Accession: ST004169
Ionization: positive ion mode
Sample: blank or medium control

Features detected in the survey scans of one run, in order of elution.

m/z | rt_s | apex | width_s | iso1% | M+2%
182.154 | 342 | 1.3e4 | 16 | - | -
200.147 | 342 | 1.2e4 | 51 | - | -
155.107 | 344 | 4.1e4 | 19 | - | -
290.269 | 344 | 1.9e4 | 51 | - | -
186.160 | 344 | 1.9e4 | 49 | - | -
194.129 | 344 | 1.7e4 | 220 | - | -
227.175 | 344 | 1.5e4 | 151 | - | -
365.207 | 344 | 1.3e4 | 16 | - | -
144.065 | 344 | 1.3e4 | 82 | - | -
182.081 | 344 | 1.2e4 | 49 | - | -
167.101 | 344 | 1.1e4 | 32 | - | -
610.183 | 344 | 1.1e4 | 18 | - | -
118.091 | 346 | 3.2e4 | 55 | - | -
119.083 | 346 | 2.2e4 | 79 | - | -
170.092 | 346 | 1.2e4 | 79 | - | -
236.073 | 346 | 1.1e4 | 20 | - | -
200.013 | 346 | 1.0e4 | 18 | - | -
245.113 | 346 | 8.9e3 | 20 | - | -
120.091 | 348 | 2.3e4 | 93 | - | -
173.092 | 348 | 1.4e4 | 193 | - | -
161.092 | 348 | 1.3e4 | 22 | - | -
137.046 | 348 | 1.3e4 | 32 | - | -
145.072 | 348 | 1.2e4 | 34 | - | -
249.123 | 348 | 1.2e4 | 16 | - | -
171.076 | 348 | 1.2e4 | 33 | - | -
124.039 | 350 | 1.3e4 | 53 | - | -
158.137 | 350 | 1.2e4 | 40 | - | -
83.063 | 352 | 5.7e4 | 18 | - | -
103.131 | 352 | 1.6e4 | 206 | - | -
131.056 | 352 | 1.5e4 | 71 | - | -
159.076 | 352 | 1.5e4 | 119 | - | -
170.154 | 352 | 1.1e4 | 27 | - | -
152.100 | 352 | 1.1e4 | 14 | - | -
176.092 | 352 | 1.0e4 | 43 | - | -
98.060 | 352 | 8.8e3 | 14 | - | -
135.055 | 352 | 8.8e3 | 12 | - | -
93.045 | 352 | 8.5e3 | 16 | - | -
169.170 | 354 | 2.8e4 | 94 | - | -
151.061 | 354 | 1.8e4 | 78 | - | -
142.097 | 354 | 1.6e4 | 60 | - | -
